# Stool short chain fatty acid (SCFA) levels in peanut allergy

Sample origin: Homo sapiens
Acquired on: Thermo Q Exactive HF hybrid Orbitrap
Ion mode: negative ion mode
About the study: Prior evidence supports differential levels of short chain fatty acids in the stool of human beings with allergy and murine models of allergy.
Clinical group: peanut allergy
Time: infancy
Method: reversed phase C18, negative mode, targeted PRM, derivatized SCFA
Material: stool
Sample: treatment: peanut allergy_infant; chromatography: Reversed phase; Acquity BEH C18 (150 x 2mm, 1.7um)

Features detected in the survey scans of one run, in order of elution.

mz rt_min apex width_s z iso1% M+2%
160.914 5.95 8.1e3 4 - - -
165.055 5.95 8.0e3 64 - - -
181.017 5.95 6.3e3 2 - - -
385.169 5.95 2.5e4 2 - - -
255.822 5.95 1.0e4 60 - - -
165.930 5.95 5.5e3 4 - - -
247.924 5.96 2.0e4 66 - - -
154.990 5.96 1.4e4 66 - - -
188.933 5.96 1.3e4 63 - - -
257.819 5.96 1.2e4 61 - - -
221.903 5.96 1.0e4 62 - - -
160.841 5.96 9.6e3 62 - - -
194.937 5.96 6.4e3 15 - - -
174.914 5.96 1.6e4 7 - - -
277.877 5.96 1.6e4 67 - - -
339.909 5.96 1.2e4 55 - - -
267.848 5.96 1.0e4 63 - - -
235.861 5.96 1.0e4 11 - - -
179.980 5.96 9.7e3 9 - - -
225.915 5.96 8.6e3 64 - - -
488.829 5.96 7.8e3 34 - - -
417.925 5.96 6.9e3 12 - - -
244.897 5.96 6.6e3 15 - - -
352.873 5.96 6.5e3 18 - - -
204.892 5.96 6.5e3 22 - - -
268.921 5.96 5.8e3 2 - - -
197.923 5.97 2.0e4 68 - - -
209.833 5.97 1.7e4 62 - - -
201.076 5.97 8.1e3 35 - - -
189.076 5.97 7.2e3 22 - - -
309.857 5.97 7.1e3 59 - - -
244.985 5.97 5.7e3 6 - - -
231.087 5.97 5.3e3 8 - - -
259.014 5.97 7.3e3 60 - - -
424.819 5.97 6.5e3 9 - - -
197.807 5.97 5.6e3 6 - - -
337.079 5.98 1.2e4 3 - - -
171.831 5.98 8.4e3 8 - - -
160.914 5.98 8.0e3 3 - - -
222.911 5.98 6.7e3 17 - - -
291.074 5.98 1.8e4 3 - - -
189.132 5.98 1.2e4 3 - - -
354.069 5.99 1.1e4 2 - - -
387.876 5.99 5.7e3 7 - - -
200.997 5.99 1.7e4 4 - - -
416.242 5.99 1.5e4 3 - - -
430.929 5.99 5.6e3 5 - - -
350.859 5.99 5.4e3 2 - - -
235.990 5.99 9.7e3 3 - - -
168.948 5.99 7.6e3 5 - - -
283.947 5.99 5.4e3 7 - - -
199.002 6.00 5.7e3 4 - - -
315.864 6.01 1.1e4 55 - - -
331.099 6.01 1.1e4 2 - - -
361.113 6.01 6.8e3 3 - - -
207.051 6.01 5.5e3 8 - - -
232.059 6.01 5.9e3 7 - - -
159.886 6.01 5.6e3 3 - - -
469.913 6.02 5.5e3 3 - - -
160.914 6.02 8.5e3 3 - - -
295.905 6.03 6.2e3 14 - - -
345.865 6.03 5.7e3 3 - - -
235.992 6.03 8.9e3 3 - - -
171.019 6.03 7.4e3 14 - - -
196.885 6.03 6.4e3 41 - - -
220.924 6.03 5.9e3 7 - - -
219.862 6.04 6.2e3 24 - - -
171.940 6.04 6.1e3 3 - - -
168.919 6.05 7.0e3 16 - - -
180.812 6.05 5.8e3 8 - - -
174.914 6.05 1.5e4 4 - - -
207.877 6.05 5.6e3 4 - - -
191.931 6.06 6.1e3 3 - - -
180.912 6.06 5.1e3 3 - - -
160.914 6.06 7.3e3 2 - - -
186.113 6.06 6.2e3 7 - - -
308.053 6.06 6.1e3 2 - - -
239.092 6.06 5.5e3 4 - - -
168.923 6.06 5.4e3 5 - - -
301.918 6.07 1.5e4 65 - - -
244.960 6.07 9.3e3 42 - - -
369.861 6.07 7.1e3 50 - - -
378.179 6.07 6.2e3 2 - - -
364.878 6.07 5.9e3 12 - - -
153.932 6.07 5.8e3 6 - - -
358.861 6.07 5.5e3 7 - - -
187.061 6.07 7.5e3 63 - - -
261.893 6.07 7.2e3 60 - - -
429.196 6.07 5.9e3 1 - - -
159.886 6.07 5.8e3 4 - - -
168.948 6.08 7.7e3 6 - - -
189.870 6.08 6.6e3 48 - - -
211.097 6.08 1.5e4 66 - - -
160.914 6.08 7.9e3 2 - - -
191.930 6.08 6.3e3 2 - - -
266.995 6.08 5.6e3 6 - - -
377.858 6.08 5.2e3 3 - - -
197.807 6.08 5.2e3 25 - - -
373.906 6.08 5.1e3 8 - - -
166.926 6.09 1.1e4 9 - - -
181.931 6.09 6.0e3 3 - - -
342.825 6.09 5.7e3 3 - - -
293.885 6.09 1.6e4 65 - - -
240.994 6.09 1.2e4 3 - - -
202.961 6.09 5.9e3 4 - - -
387.876 6.09 5.6e3 8 - - -
174.996 6.10 1.6e4 9 - - -
220.913 6.10 1.4e4 65 - - -
235.990 6.10 1.0e4 8 - - -
284.141 6.10 1.0e4 4 - - -
190.014 6.10 7.6e3 4 - - -
202.918 6.10 6.6e3 9 - - -
163.039 6.10 6.1e3 35 - - -
207.051 6.10 5.4e3 5 - - -
160.914 6.10 8.7e3 5 - - -
231.863 6.10 5.6e3 3 - - -
420.842 6.10 1.9e4 67 - - -
334.066 6.10 1.0e4 3 - - -
292.871 6.10 7.5e3 61 - - -
320.891 6.10 6.5e3 10 - - -
360.858 6.10 5.6e3 3 - - -
164.895 6.10 5.5e3 10 - - -
171.831 6.11 7.1e3 5 - - -
185.915 6.11 5.6e3 11 - - -
307.105 6.12 1.9e4 2 - - -
153.996 6.12 9.2e3 4 - - -
468.897 6.12 6.3e3 7 - - -
362.184 6.12 5.9e3 2 - - -
301.941 6.12 5.4e3 2 - - -
324.859 6.12 5.6e3 16 - - -
231.871 6.13 5.2e3 3 - - -
362.876 6.13 9.7e3 64 - - -
261.135 6.13 9.3e3 25 - - -
417.926 6.13 6.5e3 5 - - -
242.875 6.13 6.3e3 6 - - -
469.913 6.13 5.8e3 2 - - -
296.948 6.13 5.2e3 6 - - -
279.110 6.14 8.7e3 3 - - -
182.921 6.14 8.0e3 24 - - -
225.002 6.14 5.4e3 4 - - -
252.099 6.15 9.3e3 4 - - -
191.930 6.15 6.2e3 6 - - -
364.878 6.15 5.6e3 4 - - -
433.837 6.15 5.1e3 2 - - -
445.191 6.15 1.0e4 2 - - -
354.144 6.15 7.8e3 2 - - -
450.038 6.15 7.3e3 2 - - -
180.930 6.15 8.7e3 9 - - -
411.106 6.15 5.7e3 2 - - -
159.886 6.15 5.3e3 3 - - -
231.087 6.16 5.9e3 10 - - -
489.122 6.16 5.2e3 2 - - -
202.918 6.16 5.6e3 4 - - -
156.066 6.17 6.4e3 35 - - -
265.851 6.17 1.6e4 63 - - -
172.867 6.17 5.6e3 2 - - -
168.948 6.18 8.5e3 2 - - -
447.206 6.18 8.7e3 2 - - -
268.921 6.18 5.3e3 7 - - -
162.019 6.19 1.5e4 12 - - -
239.129 6.19 6.8e3 22 - - -
174.914 6.20 1.4e4 4 - - -
239.054 6.20 1.3e4 44 - - -
235.861 6.20 8.9e3 5 - - -
344.110 6.20 1.7e4 3 - - -
172.929 6.20 6.7e3 14 - - -
206.057 6.20 6.3e3 2 - - -
185.915 6.20 5.4e3 13 - - -
256.921 6.20 5.3e3 9 - - -
241.102 6.21 1.1e4 2 - - -
171.831 6.21 7.9e3 2 - - -
423.008 6.21 6.7e3 2 - - -
406.092 6.21 6.5e3 2 - - -
389.102 6.21 6.3e3 1 - - -
160.914 6.21 8.1e3 2 - - -
180.812 6.21 5.3e3 6 - - -
321.904 6.21 1.1e4 64 - - -
200.129 6.21 7.1e3 37 - - -
207.051 6.21 5.7e3 2 - - -
242.875 6.21 5.4e3 3 - - -
190.014 6.22 7.8e3 4 - - -
171.831 6.22 5.4e3 2 - - -
283.947 6.23 5.6e3 2 - - -
295.051 6.23 8.9e3 2 - - -
301.079 6.23 7.3e3 2 - - -
417.926 6.23 5.7e3 3 - - -
180.929 6.24 8.3e3 5 - - -
364.200 6.24 6.8e3 2 - - -
173.045 6.24 5.3e3 6 - - -
424.819 6.24 5.3e3 8 - - -
160.914 6.24 8.7e3 5 - - -
196.921 6.24 7.8e3 62 - - -
191.931 6.24 5.6e3 5 - - -
202.918 6.24 5.4e3 7 - - -
279.074 6.25 1.5e4 3 - - -
204.892 6.25 5.5e3 11 - - -
288.915 6.25 5.1e3 2 - - -
345.902 6.25 5.5e3 20 - - -
168.948 6.25 8.3e3 13 - - -
208.961 6.25 5.9e3 3 - - -
